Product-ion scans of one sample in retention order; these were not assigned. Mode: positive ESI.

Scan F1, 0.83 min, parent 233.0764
  233.0770,10000
  177.0078,1803

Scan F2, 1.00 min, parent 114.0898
  114.0916,10000
  95.0857,2213

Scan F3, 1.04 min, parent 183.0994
  183.1002,10000
  177.9973,1564
  177.9776,2905
  165.9953,1453
  165.0704,1229
  163.9363,1676
  159.9672,2961
  154.0957,1620
  141.9567,3464
  125.0613,1509
  113.9651,1509
  102.9676,1732
  99.0845,1396
  97.9657,1340

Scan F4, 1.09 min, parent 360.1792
  316.8930,1455
  233.0609,1273
  232.0739,1364
  183.0975,4363
  163.1493,3000
  163.0984,2727
  163.0746,10000
  163.0552,2910
  109.0009,1000
  105.0332,3635

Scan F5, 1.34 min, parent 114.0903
  114.0908,10000
  97.2202,840

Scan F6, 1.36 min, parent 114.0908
  114.0912,10000
  114.0484,2365
  113.0531,2095
  113.0213,1487

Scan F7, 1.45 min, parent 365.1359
  365.1373,10000
  363.1792,2017
  328.0987,1428
  283.0406,1932
  117.0887,2269

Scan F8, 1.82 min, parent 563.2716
  516.3380,703
  503.0078,569
  449.0679,502
  438.9465,1003
  421.0946,569
  359.9977,903
  337.1346,1505
  337.1057,836
  335.1978,736
  265.1300,703
  250.1615,1740
  249.2210,1204
  249.1566,10000
  169.0167,703

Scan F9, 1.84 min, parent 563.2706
  498.4452,1301
  423.0509,685
  389.0877,822
  337.1036,1061
  325.0110,719
  289.0358,719
  288.8530,891
  267.1674,651
  254.8362,753
  250.1617,1576
  249.1584,10000
  247.9371,856
  163.0814,685
  146.8102,822

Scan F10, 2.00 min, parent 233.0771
  233.0768,10000
  217.1088,1366
  207.0545,2361
  203.1755,1490
  180.0545,2610
  175.0946,994
  163.0172,1428
  161.9966,1428
  149.0184,1615
  143.1004,1305

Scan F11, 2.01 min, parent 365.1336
  365.1342,10000
  363.4131,1641
  307.1213,1562
  305.2466,1719
  247.1152,1719
  156.9868,1328

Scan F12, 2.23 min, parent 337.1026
  337.1050,10000
  324.0350,901
  300.0646,751
  299.2166,811
  294.0478,480
  293.9419,1081
  289.1304,540
  267.1575,630
  198.0175,601
  183.0335,931

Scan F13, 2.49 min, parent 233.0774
  233.0792,10000
  217.1210,973
  199.0893,1189
  191.0650,2108
  151.0630,1783
  131.0856,1243
  101.0591,1460

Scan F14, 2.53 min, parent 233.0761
  233.0773,10000
  207.0721,1295
  205.9388,445
  195.0522,1215
  192.0682,688
  180.1083,1093
  173.0167,1133
  161.1337,729
  161.0756,607

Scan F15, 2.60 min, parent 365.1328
  347.3100,7664
  345.1571,5664
  286.0605,4664
  279.1140,7664
  215.1801,9328
  203.0627,10000
  169.0919,7000
  157.0946,7332

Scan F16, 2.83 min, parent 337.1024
  337.1052,10000
  335.0791,792
  319.2311,660
  277.1411,792
  258.0729,561
  255.1157,1023
  221.9277,462
  203.0995,264
  202.1300,363
  181.1121,561
  163.0456,1122
  161.0176,726
  160.9898,627
  155.1040,891

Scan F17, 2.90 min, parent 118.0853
  118.0870,10000
  117.9559,1594

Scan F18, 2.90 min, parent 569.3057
  567.3605,3095
  550.7112,5715
  419.0152,6668
  411.0794,6668
  409.0630,5715
  351.2310,2858
  332.2075,5715
  326.0835,6427
  320.9398,10000
  285.9916,1429
  269.0049,6190
  268.1628,6668
  251.1318,6427
  150.0654,3810

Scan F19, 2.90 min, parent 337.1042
  337.1009,10000
  335.2161,640
  334.1704,457
  320.8934,762
  319.0624,396
  263.1706,366
  215.0095,335
  174.1496,518
  163.1135,610

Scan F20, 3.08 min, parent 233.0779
  233.0782,10000
  217.1235,1384
  216.1416,1333
  209.0711,1230
  199.0916,872
  193.1181,974
  159.1023,1487
  101.0609,1025

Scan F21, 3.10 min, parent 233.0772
  233.0784,10000
  214.9396,1111
  204.0904,1465
  101.0587,1262
  84.9578,1262

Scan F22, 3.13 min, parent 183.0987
  183.0988,10000
  177.9812,2500
  167.1055,1982
  165.0920,2156
  159.9735,2759
  159.9522,2241
  129.0681,3188
  125.0589,1810
  123.0471,2413
  97.9656,2328
  95.0836,2500

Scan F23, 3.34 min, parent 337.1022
  337.1064,10000
  335.1956,873
  319.1811,693
  300.1954,542
  282.8961,542
  281.1069,602
  275.0364,512
  257.0532,602
  231.1381,783
  216.1303,572
  115.1164,813

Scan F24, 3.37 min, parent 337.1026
  337.1058,10000
  335.1106,920
  309.0926,952
  285.0597,889
  285.0295,920
  259.1992,667
  206.9998,190
  179.0616,1016
  166.9872,857
  143.1050,762

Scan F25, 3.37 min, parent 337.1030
  337.1047,10000
  335.2241,296
  323.2065,410
  317.2089,361
  314.7733,197
  301.0961,460
  285.2283,476
  276.1367,296
  272.1864,345
  266.0998,361
  262.0255,427
  220.0916,427
  207.0517,476
  205.1248,148

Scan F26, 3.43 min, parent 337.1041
  337.1050,10000
  335.2215,837
  335.1595,1255
  335.0575,723
  335.0174,684
  309.1080,494
  224.0840,1141
  223.1340,608
  99.9969,1064

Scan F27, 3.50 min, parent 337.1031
  337.1021,10000
  319.1908,1174
  319.1481,1503
  248.1304,939
  163.0272,1361
  139.0907,986

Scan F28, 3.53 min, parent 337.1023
  337.1051,10000
  335.2165,965
  335.1873,526
  322.6585,439
  321.1971,526
  290.8860,760
  175.1077,1082
  139.1119,468
  129.9340,789
  123.1179,555
  105.0290,789

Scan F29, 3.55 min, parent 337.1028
  337.1049,10000
  335.1847,978
  334.7618,761
  319.0992,833
  307.1185,978
  280.1160,1087
  245.0507,833
  215.0513,399
  139.0817,1014
  105.0354,1196

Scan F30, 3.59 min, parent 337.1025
  337.1021,10000
  335.1402,475
  321.0686,665
  260.0595,696
  211.0569,759
  189.1261,1108

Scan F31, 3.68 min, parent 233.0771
  233.0774,10000
  227.9577,1025
  217.1443,476
  217.0798,696
  215.1329,549
  192.9828,989
  188.9566,732
  178.9848,842
  97.1044,952

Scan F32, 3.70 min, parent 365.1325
  365.1340,10000
  363.1819,3879
  346.9010,1897
  331.0334,1982
  305.1668,2156
  233.1712,1810
  212.9534,1897
  207.1320,2241
  175.1374,3276
  139.9967,1810
  117.1120,3103
  117.0888,8188
  103.0365,2069
  80.9478,2069

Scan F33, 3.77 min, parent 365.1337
  365.1379,10000
  363.3145,1691
  363.1735,2113
  350.2545,1902
  323.1169,1549
  317.8867,1620
  270.0550,1831
  233.1720,2253
  233.0885,1691
  211.0916,1831
  207.0689,1971
  191.1224,1691
  182.0912,1760
  123.1159,1620

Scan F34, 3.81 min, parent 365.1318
  365.1360,10000
  357.2140,2411
  351.1872,1964
  347.2573,2411
  344.8788,1697
  281.0832,2769
  241.0547,2233
  195.1383,2053
  179.0913,2590
  175.1370,2769
  173.1555,2233
  116.0755,2590
  115.0808,3303
  100.0823,2233

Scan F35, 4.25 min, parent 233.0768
  233.0753,10000
  217.0766,1613
  170.0899,1371
  128.9192,1854
  115.0756,2017
  105.0251,1532

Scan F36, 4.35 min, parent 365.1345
  365.1351,10000
  349.2155,1497
  347.1753,1890
  326.9082,1260
  243.1057,1497

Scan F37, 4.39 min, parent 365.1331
  365.1342,10000
  363.2074,1088
  363.1656,1191
  363.1315,1088
  316.9600,1295
  307.1941,1399
  305.2356,1503
  281.1024,570
  249.1129,1399
  215.1614,1088
  209.0793,1243
  121.8834,311
  117.0966,1503
  95.0156,1503

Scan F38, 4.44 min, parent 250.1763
  250.1745,10000
  215.1441,1389
  215.1207,1852
  209.1111,1296
  196.1128,741
  195.0670,2222
  195.0294,2314
  155.0588,1296
  107.9678,555
  105.0290,1019

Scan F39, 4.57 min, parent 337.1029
  337.1029,10000
  333.7995,510
  317.0985,1051
  285.0631,828
  279.1194,541
  276.9908,796
  243.1303,573
  165.1010,350
  163.0145,1115
  149.8338,382
  146.9277,732
  123.1179,892
  123.0384,988

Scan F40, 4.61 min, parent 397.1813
  397.1829,10000
  395.2265,959
  394.1788,1187
  377.0433,1141
  375.0236,685
  373.2632,1096
  363.2659,731
  338.1040,959
  325.2223,822
  311.1417,1141
  299.1095,1233
  244.2720,959
  195.0662,1005

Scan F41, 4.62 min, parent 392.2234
  392.2247,2328
  384.9967,2069
  321.0874,2069
  284.3181,517
  235.1336,1810
  179.0702,2585
  114.0619,5171
  113.0602,10000

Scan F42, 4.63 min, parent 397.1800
  397.1843,10000
  395.2074,826
  372.1367,1422
  371.1538,872
  339.1045,1009
  337.1109,1101
  312.1506,1376
  311.1416,826
  287.1423,734
  264.7862,1055
  209.0916,1514
  205.0310,1467
  202.1072,1514
  114.0611,917

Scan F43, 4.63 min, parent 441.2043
  439.2300,2682
  383.0102,7072
  368.1481,5610
  357.1391,5120
  355.1674,10000
  312.1225,6338
  292.1143,5610
  277.1210,9266
  275.0727,3169
  245.0663,3903
  241.0302,7559
  197.0488,3659

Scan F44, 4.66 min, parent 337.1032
  337.1033,10000
  335.1920,686
  335.1592,588
  319.1492,621
  318.2675,883
  313.0804,555
  298.0703,1013
  277.1377,621
  223.0921,1274
  214.9638,1078
  181.0182,784
  176.0503,1013
  153.0941,980
  85.0646,1209

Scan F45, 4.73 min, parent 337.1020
  337.1021,10000
  335.2263,1199
  335.1693,936
  335.1073,1835
  334.0691,824
  319.2912,787
  314.1658,1086
  305.0135,1311
  267.0589,824
  254.9591,412
  199.0635,824
  133.0650,899
  132.9869,1349

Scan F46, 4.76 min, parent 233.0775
  233.0788,10000
  210.9665,1138
  206.1550,1317
  179.0692,1018
  139.0739,1616
  95.0815,1377
  95.0543,1556

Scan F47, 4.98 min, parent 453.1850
  453.1816,10000
  451.2592,2296
  450.6841,1407
  444.2807,3186
  436.9319,1704
  435.0108,1260
  338.1030,2074
  326.9906,2000
  308.9456,1260
  279.1228,1630
  263.0610,1777
  217.0792,1630
  215.0331,1185
  207.0514,1260

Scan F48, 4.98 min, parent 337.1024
  337.1055,10000
  335.2200,533
  335.1878,878
  335.1740,721
  335.1361,972
  320.1058,721
  319.6926,407
  303.0443,690
  302.2129,784
  270.9685,753
  246.9522,1066
  221.0643,533
  183.1001,941
  179.1096,909

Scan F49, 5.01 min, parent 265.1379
  263.1297,3713
  249.1485,7144
  247.1283,8569
  247.0907,7715
  229.1712,7998
  218.0434,10000
  159.1177,5713
  135.0807,9712
  117.0863,5430
  84.9654,8286

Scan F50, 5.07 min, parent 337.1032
  337.1041,10000
  335.1837,1344
  319.2870,462
  318.1137,1177
  301.1338,924
  299.1741,1471
  248.0457,756
  228.0595,924
  180.9507,924
  152.9729,756

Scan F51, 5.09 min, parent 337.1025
  337.1055,10000
  335.2096,725
  335.1115,574
  321.1050,876
  319.2947,755
  303.0173,786
  301.0964,665
  265.1005,574
  238.9507,846
  238.1633,846
  202.0250,876
  193.1156,755
  176.9974,815
  101.0570,695

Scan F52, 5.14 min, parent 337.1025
  337.1052,10000
  335.2140,995
  335.1630,1542
  319.1920,1094
  318.0971,1443
  314.2267,497
  299.0925,1094
  273.0750,1294
  237.1137,796
  234.0661,1443
  176.9977,1393
  165.1221,696

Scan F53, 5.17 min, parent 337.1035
  337.1044,10000
  335.1724,1111
  284.1827,847
  247.0898,1376
  236.1537,1376
  208.1445,1058
  151.8860,317

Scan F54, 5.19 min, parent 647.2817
  643.9913,1570
  611.3390,1166
  607.0970,1256
  508.1331,1031
  467.0779,1166
  440.1934,1211
  439.2141,1345
  438.1891,5562
  437.1925,10000
  417.2442,1659
  366.0066,1704
  298.9674,1076
  291.1238,1076
  133.0626,1390

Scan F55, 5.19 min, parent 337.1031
  337.1067,10000
  335.2164,880
  319.2869,972
  285.0565,555
  267.0490,1019

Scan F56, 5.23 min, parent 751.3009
  683.0322,632
  654.8386,575
  618.0560,661
  453.9129,747
  453.1623,546
  445.0760,1235
  438.1961,1581
  438.1373,661
  437.1933,10000
  337.1930,920
  337.0940,833
  303.1216,546
  275.0529,632
  243.8676,632

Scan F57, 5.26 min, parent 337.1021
  337.1046,10000
  334.2885,391
  334.0592,742
  326.6715,820
  299.9196,938
  298.9581,977
  238.1974,1016
  215.9665,664
  213.0352,664

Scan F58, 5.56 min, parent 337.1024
  337.1074,10000
  302.1276,521
  289.2015,798
  284.9467,1146
  228.0363,729
  207.0982,1111
  174.1557,764
  101.0592,798

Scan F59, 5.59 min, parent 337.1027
  337.1070,10000
  335.2211,796
  335.1824,323
  321.3372,821
  320.2137,398
  318.1821,796
  305.2994,522
  281.9723,522
  258.2487,746
  203.1703,497
  163.0760,522

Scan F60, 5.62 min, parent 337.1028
  337.1043,10000
  335.1737,613
  319.2843,319
  319.0139,319
  304.0724,1005
  301.2487,564
  295.0386,368
  285.1817,490
  279.1936,368
  244.8544,147
  160.9442,294
  145.1041,490
  102.1169,294

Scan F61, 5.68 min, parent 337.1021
  337.1042,10000
  335.2856,745
  335.1835,706
  324.2021,706
  321.6647,706
  320.9080,627
  295.0342,784
  259.1223,706
  258.2895,235

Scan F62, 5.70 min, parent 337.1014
  337.1050,10000
  335.1780,1020
  334.9873,425
  332.4008,255
  303.0379,538
  281.1398,991
  275.1615,368
  185.1054,1020
  178.1463,595

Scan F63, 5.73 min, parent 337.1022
  337.1051,10000
  335.2467,1059
  335.1873,941
  333.4151,235
  319.1883,863
  318.9037,1059
  273.1341,1372
  248.1500,235
  195.1247,863
  189.1293,1177
  179.1075,1177

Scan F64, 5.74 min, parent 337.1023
  337.1058,10000
  335.1796,818
  335.1407,789
  319.0138,585
  250.8677,439
  194.1105,409

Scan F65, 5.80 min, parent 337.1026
  337.1027,10000
  335.2048,341
  330.8764,170
  319.2934,767
  295.0234,994
  281.8606,426
  264.2505,540
  258.9391,540
  233.1577,540
  208.1069,824
  207.1427,597
  169.0960,170
  147.1230,511
  99.0803,852

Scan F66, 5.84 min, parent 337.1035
  337.1047,10000
  335.1804,521
  299.0504,717
  294.0639,977
  267.0656,912
  223.0857,717
  203.8319,456
  201.1483,782

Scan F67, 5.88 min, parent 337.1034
  337.1066,10000
  335.2069,799
  281.1339,735
  277.0517,831
  241.2903,192
  175.1427,735

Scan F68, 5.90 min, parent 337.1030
  337.1049,10000
  293.1874,568
  225.1611,757
  205.9988,1855

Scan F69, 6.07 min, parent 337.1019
  337.1068,10000
  335.1778,2437
  317.1708,618
  315.2160,1309
  277.1577,582
  251.1615,691
  233.1530,873
  227.0569,836

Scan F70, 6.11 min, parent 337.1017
  337.1041,10000
  335.2202,1666
  309.0262,1733
  296.1573,1333
  282.0852,1400
  281.1361,1466
  256.2612,1333
  199.0802,1466

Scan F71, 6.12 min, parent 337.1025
  337.1015,10000
  335.1647,607
  313.0301,554
  303.1277,528
  293.2037,343
  281.0193,396
  262.8318,475
  252.9406,634
  174.9760,449

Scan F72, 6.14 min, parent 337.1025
  337.1048,10000
  335.2642,368
  335.1837,1140
  321.1082,809
  319.2908,551
  316.1599,809
  301.0891,992
  291.2328,368
  280.8893,662
  262.9967,1066
  169.0913,1250
  127.0649,809
  101.0609,809

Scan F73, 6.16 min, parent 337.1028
  337.1040,10000
  335.3839,633
  335.2096,696
  313.2060,570
  310.7367,918
  295.2256,696
  284.1693,728
  268.7111,1202
  237.1617,443
  165.0574,886
  142.0325,791
  135.0756,570
  127.1073,791
  119.0833,759

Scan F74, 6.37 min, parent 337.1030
  337.1039,10000
  311.0510,577
  295.0460,604
  291.0267,467
  258.2044,467
  255.0334,549
  157.0149,659

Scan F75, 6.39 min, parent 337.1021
  337.1055,10000
  335.2648,795
  335.2283,828
  332.6989,497
  318.2104,1159
  269.3098,762
  266.7927,464
  101.9479,662

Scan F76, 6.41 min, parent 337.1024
  337.1055,10000
  335.0498,594
  313.0134,731
  294.0406,1096
  227.0958,731
  207.0779,1050
  203.0257,1370

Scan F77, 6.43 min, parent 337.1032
  337.1047,10000
  335.2166,1060
  303.0306,847
  279.1329,635

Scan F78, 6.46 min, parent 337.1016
  337.1042,10000
  335.1789,762
  298.0560,960
  295.1681,795
  284.7845,927
  279.0267,1324
  262.1545,729
  247.0277,994
  179.1445,629
  151.0946,1027

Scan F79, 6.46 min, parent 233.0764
  233.0796,10000
  199.0804,1760
  199.0607,2240
  182.0804,480
  162.1006,1680
  141.9782,1600

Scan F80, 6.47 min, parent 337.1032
  337.1025,10000
  335.2145,861
  334.8449,386
  334.6628,564
  319.1982,297
  315.0100,653
  295.1679,682
  274.1778,534
  207.1004,623
  155.0143,653
  144.9886,861
  109.0779,1039
  83.9550,771

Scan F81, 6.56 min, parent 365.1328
  365.1335,10000
  350.2110,1902
  348.1791,1620
  347.2507,1971
  308.1948,2113
  243.1018,1620
  233.1501,2113
  203.1053,1760
  197.1302,1760
  195.1221,1478
  179.0891,1478
  173.1506,1902
  161.0228,2042
  119.0948,1409

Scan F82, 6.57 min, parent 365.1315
  363.2093,5609
  363.1759,10000
  363.1114,4633
  363.0431,2927
  349.2098,4145
  349.1242,6343
  347.1808,3903
  311.0549,3171
  195.1280,4879
  156.9951,5121
  136.0690,6830
  135.9668,2927
  122.1021,6343
  114.0934,6585

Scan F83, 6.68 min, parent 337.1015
  337.1042,10000
  335.2137,656
  335.1699,734
  335.1006,888
  319.2817,772
  294.1668,579
  293.0373,772
  264.9417,927
  261.1788,425
  205.1878,1312
  159.0800,1235
  111.1323,1081

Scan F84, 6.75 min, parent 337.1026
  337.1034,10000
  335.2205,806
  321.2546,968
  278.8970,645
  253.9458,774
  225.0412,936
  167.8713,548

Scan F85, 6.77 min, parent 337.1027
  337.1048,10000
  335.2088,1241
  301.2060,803
  273.1658,839
  254.9173,730
  233.0698,1095
  203.0333,767

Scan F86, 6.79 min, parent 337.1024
  337.1068,10000
  332.1591,660
  321.3098,451
  321.2776,833
  319.8799,938
  293.1032,625
  190.1171,798
  177.9825,1007
  115.1147,972

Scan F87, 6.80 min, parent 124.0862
  124.1060,2583
  124.0872,10000
  124.0357,4834

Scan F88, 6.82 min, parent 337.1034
  337.1040,10000
  335.1812,1061
  303.0802,1143
  236.8838,735
  231.0595,612
  199.1006,939

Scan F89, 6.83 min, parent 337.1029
  337.1040,10000
  335.3082,1190
  272.8704,674
  223.0858,833
  200.9394,833

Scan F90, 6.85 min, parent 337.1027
  337.1044,10000
  335.2966,639
  279.0662,479
  278.0458,639
  220.7684,192
  203.0448,1022
  165.0933,991

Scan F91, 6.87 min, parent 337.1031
  337.1060,10000
  335.1813,486
  315.8776,405
  311.1385,810
  302.9277,1255
  220.1365,850
  217.0303,972
  215.0223,769
  205.0854,1093
  133.1022,1538
  99.1166,1053

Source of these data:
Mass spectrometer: maXis
Run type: blank
Method: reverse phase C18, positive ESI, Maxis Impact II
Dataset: Lululemon clothes study
